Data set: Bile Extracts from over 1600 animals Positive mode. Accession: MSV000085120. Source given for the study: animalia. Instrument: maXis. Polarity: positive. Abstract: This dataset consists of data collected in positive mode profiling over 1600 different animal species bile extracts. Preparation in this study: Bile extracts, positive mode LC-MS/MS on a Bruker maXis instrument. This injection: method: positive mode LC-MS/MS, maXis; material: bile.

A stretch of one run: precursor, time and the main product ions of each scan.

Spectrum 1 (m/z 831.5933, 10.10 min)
> 135.003/38
> 184.077/71
> 226.959/107
> 254.142/41
> 264.271/94
> 265.266/147
> 266.278/75
> 301.158/43
> 321.181/40
> 340.347/48
> 391.030/44
> 572.468/63
> 649.513/68
> 697.711/39
> 719.398/40
> 719.479/121
> 720.420/44
> 720.462/38
> 775.529/40
> 831.598/1000

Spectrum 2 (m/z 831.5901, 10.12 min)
> 146.974/68
> 158.961/82
> 184.075/81
> 226.916/58
> 226.952/119
> 264.267/99
> 265.258/70
> 266.262/57
> 267.088/83
> 285.088/97
> 301.130/78
> 420.879/74
> 542.511/63
> 628.524/53
> 629.602/69
> 719.482/183
> 720.412/75
> 720.513/54
> 721.483/57
> 773.457/61
> 773.534/68
> 831.591/1000

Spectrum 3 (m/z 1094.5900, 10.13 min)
> 191.893/43
> 216.922/44
> 226.944/66
> 294.932/56
> 725.556/82
> 726.573/59
> 809.579/44
> 822.477/75
> 822.641/1000
> 823.552/92
> 823.649/543
> 823.760/56
> 824.500/69
> 824.649/302
> 825.622/41
> 827.683/42
> 844.618/182
> 845.549/72
> 845.630/119
> 848.675/68
> 849.656/43
> 912.612/66

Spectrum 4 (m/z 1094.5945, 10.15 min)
> 226.946/125
> 380.934/51
> 725.577/86
> 822.403/72
> 822.481/97
> 822.637/1000
> 823.487/55
> 823.651/613
> 824.428/58
> 824.491/51
> 824.650/160
> 832.685/72
> 844.557/95
> 844.619/170
> 845.545/60
> 845.618/96
> 845.652/125
> 846.623/87
> 848.539/51
> 848.669/64
> 849.661/66
> 870.658/51

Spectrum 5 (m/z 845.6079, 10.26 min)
> 146.966/50
> 149.010/45
> 158.960/51
> 200.943/50
> 208.104/47
> 216.930/56
> 226.952/93
> 279.075/54
> 297.097/295
> 298.105/74
> 336.922/87
> 363.903/37
> 430.917/78
> 561.336/45
> 673.467/65
> 733.468/87
> 785.520/54
> 785.590/121
> 786.594/56
> 842.659/107
> 843.648/56
> 845.610/1000

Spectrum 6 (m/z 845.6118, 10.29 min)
> 187.078/51
> 226.948/103
> 233.088/50
> 279.055/60
> 279.089/218
> 280.098/50
> 297.048/58
> 297.097/248
> 298.061/51
> 298.108/67
> 599.494/57
> 673.416/57
> 730.537/56
> 733.438/54
> 734.503/52
> 785.530/53
> 785.583/101
> 786.569/58
> 842.607/71
> 842.648/91
> 843.648/102
> 845.605/1000

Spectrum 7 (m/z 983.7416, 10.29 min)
> 200.951/81
> 218.910/71
> 226.951/283
> 270.945/110
> 283.262/73
> 362.931/57
> 371.954/73
> 392.883/61
> 566.888/77
> 618.845/62
> 624.785/58
> 723.502/75
> 725.554/110
> 726.568/84
> 782.557/243
> 848.536/96
> 848.645/769
> 849.539/86
> 849.664/320
> 850.543/79
> 850.667/143
> 983.734/1000

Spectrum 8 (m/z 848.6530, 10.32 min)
> 146.978/147
> 158.965/84
> 226.947/157
> 279.089/77
> 297.086/198
> 298.091/63
> 577.462/49
> 577.517/42
> 599.493/42
> 600.496/42
> 666.476/50
> 673.427/66
> 723.493/42
> 725.555/42
> 782.523/64
> 782.575/77
> 783.579/42
> 785.597/53
> 845.464/61
> 845.611/375
> 846.607/349
> 848.651/1000

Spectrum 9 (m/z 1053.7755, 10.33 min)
> 146.982/74
> 158.963/113
> 226.950/470
> 270.966/81
> 362.901/98
> 410.830/78
> 430.905/97
> 467.265/65
> 711.833/84
> 724.479/81
> 725.553/335
> 782.534/151
> 783.579/89
> 848.546/89
> 848.661/487
> 849.668/336
> 850.662/145
> 870.597/101
> 871.651/151
> 984.628/67
> 985.730/93
> 1053.780/1000

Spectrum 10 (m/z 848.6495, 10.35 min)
> 146.984/107
> 158.966/59
> 207.102/51
> 216.922/111
> 226.946/171
> 233.075/49
> 279.081/232
> 280.094/42
> 297.073/189
> 298.097/71
> 420.887/50
> 600.506/56
> 666.465/51
> 673.475/53
> 723.494/61
> 782.558/50
> 845.404/55
> 845.449/59
> 845.542/113
> 845.611/342
> 846.629/293
> 848.655/1000

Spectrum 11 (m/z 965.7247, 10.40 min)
> 146.933/22
> 158.965/26
> 200.958/28
> 216.917/24
> 226.949/97
> 284.999/19
> 309.283/24
> 352.880/36
> 362.933/41
> 430.921/26
> 543.496/22
> 598.830/21
> 666.483/40
> 725.569/36
> 726.567/28
> 827.707/38
> 832.665/21
> 836.614/40
> 836.665/96
> 837.650/60
> 838.674/27
> 965.725/1000

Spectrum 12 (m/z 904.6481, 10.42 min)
> 158.960/21
> 226.950/106
> 362.932/40
> 418.357/20
> 430.920/68
> 506.297/22
> 836.342/22
> 836.423/32
> 836.657/1000
> 837.326/21
> 837.514/58
> 837.662/555
> 838.493/20
> 838.661/189
> 839.641/20
> 839.672/31
> 858.614/27
> 858.642/34
> 859.647/21

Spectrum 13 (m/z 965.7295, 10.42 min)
> 149.012/32
> 166.919/26
> 216.923/59
> 226.950/96
> 270.974/27
> 309.278/34
> 355.048/29
> 420.874/26
> 430.895/29
> 531.860/22
> 582.910/22
> 647.574/24
> 825.688/28
> 826.668/22
> 827.694/24
> 832.663/26
> 836.499/22
> 836.649/138
> 837.557/25
> 837.672/61
> 964.123/22
> 965.726/1000

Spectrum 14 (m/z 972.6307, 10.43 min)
> 158.960/37
> 226.955/145
> 294.945/20
> 362.929/38
> 404.920/21
> 430.913/55
> 835.585/26
> 836.362/29
> 836.428/44
> 836.463/44
> 836.657/1000
> 837.466/22
> 837.656/391
> 838.324/21
> 838.619/81
> 838.681/141
> 839.660/36
> 858.574/22
> 858.630/45

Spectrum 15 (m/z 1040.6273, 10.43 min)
> 158.960/51
> 216.916/34
> 226.917/59
> 226.952/188
> 294.953/33
> 336.928/39
> 362.921/98
> 415.317/41
> 430.917/68
> 498.887/72
> 634.848/36
> 666.480/37
> 725.564/33
> 836.487/54
> 836.655/1000
> 837.468/34
> 837.517/42
> 837.662/583
> 838.595/62
> 838.656/180
> 858.644/190
> 859.636/90

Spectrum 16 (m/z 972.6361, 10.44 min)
> 158.965/28
> 226.951/160
> 362.917/62
> 430.920/44
> 836.512/79
> 836.655/1000
> 837.659/471
> 838.664/107
> 839.670/33

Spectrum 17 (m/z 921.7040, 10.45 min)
> 146.960/24
> 146.980/32
> 150.971/20
> 226.935/34
> 226.952/49
> 270.979/23
> 310.281/20
> 314.986/21
> 486.357/19
> 542.472/19
> 599.500/23
> 725.552/39
> 782.558/29
> 783.572/29
> 784.493/25
> 836.653/33
> 849.664/19
> 853.668/30
> 853.735/22
> 854.723/24
> 862.666/19
> 921.702/1000

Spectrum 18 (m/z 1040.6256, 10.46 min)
> 116.984/45
> 226.946/379
> 270.973/46
> 336.864/41
> 362.917/116
> 430.916/76
> 498.903/127
> 782.540/41
> 836.536/129
> 836.662/1000
> 837.661/698
> 838.549/48
> 838.619/79
> 838.666/157
> 839.622/62
> 839.668/40
> 840.664/41
> 858.526/47
> 858.638/344
> 859.619/41
> 859.667/121
> 860.658/64

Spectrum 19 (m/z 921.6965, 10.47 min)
> 123.112/25
> 134.981/27
> 146.980/43
> 158.962/25
> 226.946/65
> 430.889/33
> 430.923/29
> 486.360/26
> 599.415/44
> 599.494/24
> 667.505/26
> 726.521/24
> 726.566/23
> 782.577/26
> 783.551/57
> 836.617/29
> 836.667/62
> 837.660/52
> 838.613/24
> 853.714/52
> 855.654/31
> 921.698/1000

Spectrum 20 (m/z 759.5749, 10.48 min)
> 120.965/30
> 184.071/907
> 185.086/29
> 200.952/34
> 216.918/135
> 218.920/46
> 226.954/117
> 336.934/26
> 352.893/64
> 421.227/28
> 474.908/27
> 517.273/30
> 517.319/51
> 535.281/35
> 535.340/73
> 560.250/30
> 621.485/26
> 647.451/293
> 648.452/122
> 649.460/35
> 719.465/28
> 759.575/1000

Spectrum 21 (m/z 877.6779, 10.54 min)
> 146.976/169
> 158.938/31
> 158.961/41
> 200.956/59
> 218.917/29
> 226.947/130
> 336.921/43
> 396.885/32
> 404.902/37
> 603.482/39
> 604.530/37
> 625.516/151
> 626.528/59
> 666.464/29
> 749.515/112
> 750.477/59
> 808.480/37
> 808.591/267
> 809.449/31
> 809.601/156
> 811.582/38
> 877.678/1000

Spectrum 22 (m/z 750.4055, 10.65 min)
> 135.002/79
> 158.966/43
> 200.941/26
> 226.948/135
> 270.945/37
> 270.973/93
> 352.889/30
> 616.570/145
> 617.565/43
> 678.619/29
> 693.303/48
> 693.338/50
> 694.354/33
> 709.382/1000
> 710.164/28
> 710.243/38
> 710.383/529
> 711.254/70
> 711.372/564
> 712.380/125
> 713.390/46
> 750.402/36

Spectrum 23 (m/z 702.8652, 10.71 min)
> 104.104/23
> 124.998/26
> 158.962/147
> 184.071/1000
> 185.076/64
> 226.901/24
> 226.950/344
> 362.924/27
> 430.910/22

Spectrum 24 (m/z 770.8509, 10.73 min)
> 138.963/24
> 158.961/213
> 162.044/26
> 185.988/27
> 200.958/30
> 218.912/33
> 226.952/1000
> 227.946/82
> 244.974/29
> 270.975/40
> 294.935/96
> 336.926/24
> 362.838/26
> 362.926/167
> 363.923/31
> 379.899/25
> 430.903/113
> 542.480/31
> 565.292/33

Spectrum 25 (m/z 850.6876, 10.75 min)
> 134.996/71
> 146.980/83
> 158.968/176
> 200.954/117
> 226.953/348
> 302.920/63
> 362.935/81
> 430.933/98
> 511.055/62
> 543.498/63
> 578.536/73
> 599.488/110
> 600.466/64
> 666.486/118
> 723.487/88
> 725.468/63
> 725.576/108
> 782.562/134
> 783.577/140
> 784.480/63
> 848.638/133
> 850.679/1000

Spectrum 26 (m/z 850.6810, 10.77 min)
> 146.978/172
> 158.968/48
> 184.070/54
> 226.954/253
> 314.996/45
> 316.985/45
> 378.919/67
> 521.263/45
> 579.215/52
> 647.237/46
> 666.502/59
> 667.499/50
> 723.505/88
> 724.498/76
> 725.567/47
> 726.564/45
> 782.543/95
> 782.597/82
> 783.571/82
> 784.492/84
> 848.669/146
> 850.671/1000

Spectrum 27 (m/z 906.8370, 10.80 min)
> 146.976/71
> 158.962/129
> 226.952/1000
> 227.952/44
> 270.982/54
> 294.930/182
> 336.931/57
> 362.924/357
> 430.913/268
> 465.201/46
> 498.908/122
> 566.885/48
> 566.928/52
> 626.537/48
> 666.464/44
> 808.584/44
> 836.670/531
> 837.665/436
> 838.638/72
> 838.683/126
> 839.654/49
> 850.623/46

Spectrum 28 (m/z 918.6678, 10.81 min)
> 146.982/142
> 200.954/101
> 226.951/238
> 315.004/73
> 430.898/63
> 434.015/64
> 666.500/82
> 667.470/114
> 782.523/89
> 782.594/76
> 783.563/117
> 850.486/135
> 850.529/104
> 850.683/1000
> 851.486/97
> 851.682/623
> 852.594/90
> 852.693/293
> 853.575/96
> 853.694/104
> 853.754/82
> 854.712/69

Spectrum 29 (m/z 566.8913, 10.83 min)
> 108.992/39
> 158.962/677
> 159.969/56
> 226.950/1000
> 227.022/35
> 227.962/52
> 228.958/29
> 282.173/39
> 294.912/39
> 294.942/66
> 300.354/28
> 311.302/44
> 327.342/31
> 362.929/50
> 431.282/37
> 453.200/55
> 453.256/309
> 454.264/73
> 521.249/46
> 522.238/31

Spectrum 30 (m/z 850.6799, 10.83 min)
> 158.962/20
> 184.074/13
> 226.954/37
> 270.983/13
> 404.928/11
> 485.294/11
> 599.470/27
> 599.502/23
> 666.464/17
> 723.491/30
> 725.409/11
> 725.553/23
> 726.565/12
> 782.522/25
> 782.572/30
> 783.585/15
> 784.467/21
> 784.540/11
> 785.452/12
> 785.497/17
> 848.653/12
> 850.678/1000
